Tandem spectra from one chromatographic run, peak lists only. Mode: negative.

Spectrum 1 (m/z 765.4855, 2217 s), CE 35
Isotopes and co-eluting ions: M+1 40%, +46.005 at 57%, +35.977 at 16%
721.5255:100 722.2902:83 723.2640:3

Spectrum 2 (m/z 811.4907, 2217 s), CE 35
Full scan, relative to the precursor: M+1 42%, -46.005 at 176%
593.2085:55 698.1434:100 753.9111:82 757.8415:56 765.6793:63 792.2470:45

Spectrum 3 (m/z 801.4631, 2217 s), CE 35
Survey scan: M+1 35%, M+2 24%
721.3598:100 764.9650:18

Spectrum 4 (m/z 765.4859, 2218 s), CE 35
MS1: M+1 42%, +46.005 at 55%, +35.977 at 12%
721.3681:100

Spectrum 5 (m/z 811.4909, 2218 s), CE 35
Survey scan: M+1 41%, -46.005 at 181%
473.0331:57 558.6249:70 754.0213:100 769.5878:43

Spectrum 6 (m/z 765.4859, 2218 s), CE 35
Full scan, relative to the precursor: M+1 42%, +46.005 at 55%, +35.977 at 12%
721.5746:76 722.4055:100

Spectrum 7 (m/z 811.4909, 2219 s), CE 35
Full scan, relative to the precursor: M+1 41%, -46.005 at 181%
753.9705:100 791.9974:77

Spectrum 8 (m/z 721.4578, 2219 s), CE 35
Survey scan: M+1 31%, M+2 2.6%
299.2541:3 342.3967:10 356.3328:14 382.2000:5 396.2381:11 398.4584:6 412.4424:5 438.3848:25 452.3108:12 494.3876:12 495.3615:53 508.4387:4 509.4047:24 512.4270:100 526.3476:60 537.4314:4 551.3589:39 565.4161:15 568.3549:76 580.5372:3 582.3590:24 592.4866:3 607.5195:3 608.3940:5 624.4932:9 664.4565:9 677.3592:6 703.3380:56

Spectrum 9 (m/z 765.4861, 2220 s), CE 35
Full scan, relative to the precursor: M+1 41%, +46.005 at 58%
721.3221:100

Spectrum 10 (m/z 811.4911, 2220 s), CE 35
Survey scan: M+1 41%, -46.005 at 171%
529.0822:35 599.4726:100 775.7791:60

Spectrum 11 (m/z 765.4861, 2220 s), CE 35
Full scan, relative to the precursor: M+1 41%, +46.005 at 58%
721.4022:100 722.3587:74

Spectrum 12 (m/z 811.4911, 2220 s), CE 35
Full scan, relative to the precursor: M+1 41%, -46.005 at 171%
420.8687:56 535.3147:37 753.9143:100

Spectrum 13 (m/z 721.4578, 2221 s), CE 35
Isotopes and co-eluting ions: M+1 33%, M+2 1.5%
299.3185:4 300.3657:3 342.1758:11 356.2380:14 382.3614:4 396.2802:10 398.3286:6 412.3559:5 438.3392:29 452.3160:12 481.2690:4 494.4441:12 495.3894:54 508.1913:3 509.3171:23 512.2806:100 526.2946:57 551.2513:39 565.2886:15 568.3179:71 580.4464:5 582.3276:24 607.3769:5 608.3682:5 624.3812:8 664.3557:9 677.3243:5 703.3070:58

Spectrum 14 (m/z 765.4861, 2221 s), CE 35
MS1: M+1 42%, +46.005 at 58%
721.3784:100

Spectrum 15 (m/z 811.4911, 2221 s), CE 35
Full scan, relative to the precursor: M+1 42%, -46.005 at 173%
548.2534:100

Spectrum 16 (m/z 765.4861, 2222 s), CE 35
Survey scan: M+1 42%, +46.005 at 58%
721.3736:100 722.3803:62

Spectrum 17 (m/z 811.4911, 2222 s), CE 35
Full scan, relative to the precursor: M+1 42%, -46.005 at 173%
437.1839:99 593.4958:100 609.1569:69 642.0455:91

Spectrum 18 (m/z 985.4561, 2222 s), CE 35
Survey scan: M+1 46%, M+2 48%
621.4091:48 721.3306:100

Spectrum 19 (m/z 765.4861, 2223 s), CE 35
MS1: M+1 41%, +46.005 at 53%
721.3281:100

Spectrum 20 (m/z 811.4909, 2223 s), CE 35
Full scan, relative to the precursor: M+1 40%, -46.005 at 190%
729.4909:100 791.4351:27

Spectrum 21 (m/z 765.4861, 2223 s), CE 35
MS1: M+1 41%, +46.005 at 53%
721.3375:100 722.3725:37

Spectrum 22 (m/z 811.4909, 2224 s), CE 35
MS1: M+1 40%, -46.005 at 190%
755.1423:83 776.6179:100 792.2573:51

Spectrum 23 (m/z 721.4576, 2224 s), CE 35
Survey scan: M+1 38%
299.3617:4 300.3524:4 342.2845:11 356.3134:11 382.3228:4 396.3753:10 398.2839:5 412.3680:6 438.3101:30 452.4082:14 494.4810:12 495.3060:59 508.4127:4 509.4219:27 512.2500:100 526.3635:64 551.3362:49 565.3801:16 568.3260:76 580.4246:5 582.3352:25 607.5444:6 608.4715:5 624.5237:8 664.3820:10 674.9216:5 677.4987:4 703.2919:66

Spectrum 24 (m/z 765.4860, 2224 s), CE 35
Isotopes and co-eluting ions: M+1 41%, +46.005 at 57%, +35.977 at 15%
721.3431:100

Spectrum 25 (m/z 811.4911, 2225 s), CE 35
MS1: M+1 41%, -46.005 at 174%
462.4953:38 477.7479:59 773.5450:58 775.5523:100

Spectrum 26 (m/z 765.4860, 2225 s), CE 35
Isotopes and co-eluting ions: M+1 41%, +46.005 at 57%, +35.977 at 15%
721.4017:100 722.3723:56

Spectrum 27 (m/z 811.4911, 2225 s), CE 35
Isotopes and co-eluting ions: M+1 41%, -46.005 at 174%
566.2838:25 591.3335:23 593.3784:27 753.9479:56 768.4959:30 792.1406:62 793.5775:100

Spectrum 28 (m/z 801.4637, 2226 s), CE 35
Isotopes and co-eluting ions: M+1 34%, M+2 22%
721.3364:100 765.0406:17

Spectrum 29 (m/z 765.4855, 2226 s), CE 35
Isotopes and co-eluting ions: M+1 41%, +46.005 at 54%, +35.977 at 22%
721.3396:100

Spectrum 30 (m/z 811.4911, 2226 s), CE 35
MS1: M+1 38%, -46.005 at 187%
462.2333:47 545.6074:38 731.3989:29 765.1743:47 775.8677:100

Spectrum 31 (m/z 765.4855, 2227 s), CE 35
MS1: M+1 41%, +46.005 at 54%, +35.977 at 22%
721.2983:100 722.3787:36

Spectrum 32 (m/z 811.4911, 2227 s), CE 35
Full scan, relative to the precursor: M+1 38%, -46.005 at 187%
406.0896:30 549.1362:43 593.2419:100 716.5085:40 754.0838:56 763.1243:27 767.7151:45 776.4549:24 791.9400:51

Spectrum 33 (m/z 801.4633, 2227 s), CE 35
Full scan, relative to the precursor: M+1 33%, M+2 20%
721.3159:100 764.4448:4 765.0501:15

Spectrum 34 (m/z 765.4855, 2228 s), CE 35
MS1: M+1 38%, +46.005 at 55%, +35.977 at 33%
721.3259:100

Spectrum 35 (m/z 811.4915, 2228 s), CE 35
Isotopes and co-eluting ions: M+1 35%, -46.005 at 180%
387.2242:42 529.2170:28 731.3234:23 735.7551:100

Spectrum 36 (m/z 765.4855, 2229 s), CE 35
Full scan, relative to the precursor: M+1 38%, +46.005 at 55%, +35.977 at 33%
721.3661:100 722.3866:17

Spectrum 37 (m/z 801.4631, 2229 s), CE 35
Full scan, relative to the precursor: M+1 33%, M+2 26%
721.3500:100 765.0502:16

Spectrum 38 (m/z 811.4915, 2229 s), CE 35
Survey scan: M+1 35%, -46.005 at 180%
450.0636:45 518.4695:50 531.8552:100 592.8067:41 792.2430:85

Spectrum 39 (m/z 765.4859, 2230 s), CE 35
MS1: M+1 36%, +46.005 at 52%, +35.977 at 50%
721.3537:100

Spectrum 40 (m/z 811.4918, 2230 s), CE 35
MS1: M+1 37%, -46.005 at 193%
541.8622:100 575.1600:49 623.7745:53 730.0788:45 743.7215:77 750.7509:49 753.0628:53

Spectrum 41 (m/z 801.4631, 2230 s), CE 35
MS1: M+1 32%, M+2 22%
721.3223:100 764.9998:18

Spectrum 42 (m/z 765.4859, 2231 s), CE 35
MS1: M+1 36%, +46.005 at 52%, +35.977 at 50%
722.3231:100

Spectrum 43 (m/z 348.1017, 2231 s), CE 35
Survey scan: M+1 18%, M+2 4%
206.9995:100 304.0714:83

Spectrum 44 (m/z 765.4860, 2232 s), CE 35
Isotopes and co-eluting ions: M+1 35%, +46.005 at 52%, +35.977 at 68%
721.3444:100

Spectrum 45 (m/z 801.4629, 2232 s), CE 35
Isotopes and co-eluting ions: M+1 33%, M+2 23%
721.3598:100 765.1693:18

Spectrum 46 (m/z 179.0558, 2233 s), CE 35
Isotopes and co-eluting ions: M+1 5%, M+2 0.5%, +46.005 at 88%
87.0518:10 88.9286:42 101.0435:9 113.0340:11 116.9939:3 118.9907:29 130.9906:15 143.0167:43 148.9386:7 159.0381:6 161.0341:100

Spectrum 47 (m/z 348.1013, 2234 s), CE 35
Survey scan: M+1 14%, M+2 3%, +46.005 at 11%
207.0532:100 304.1489:84

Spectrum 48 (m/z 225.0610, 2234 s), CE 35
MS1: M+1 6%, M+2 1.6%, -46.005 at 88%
178.9726:100 207.1576:4

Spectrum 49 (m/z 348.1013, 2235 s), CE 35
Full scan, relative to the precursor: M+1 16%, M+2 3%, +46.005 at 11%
207.1318:100 304.0709:87

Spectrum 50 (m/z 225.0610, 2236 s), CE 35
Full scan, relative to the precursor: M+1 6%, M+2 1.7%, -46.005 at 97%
178.9431:100 207.1106:4

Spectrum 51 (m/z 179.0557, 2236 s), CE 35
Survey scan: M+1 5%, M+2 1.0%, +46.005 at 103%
70.9823:5 86.9776:9 88.9962:58 100.8790:11 113.0778:9 118.9907:28 131.0252:6 142.9773:57 148.9541:6 158.9900:6 161.0569:100

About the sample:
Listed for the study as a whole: Jatropha curcas, blank sample
Instrument: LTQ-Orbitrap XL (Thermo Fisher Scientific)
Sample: dev stage: stage 4; isolate: KDRI2022_SE15_JC0004; organism: Jatropha curcas; tissue: fruit
Title: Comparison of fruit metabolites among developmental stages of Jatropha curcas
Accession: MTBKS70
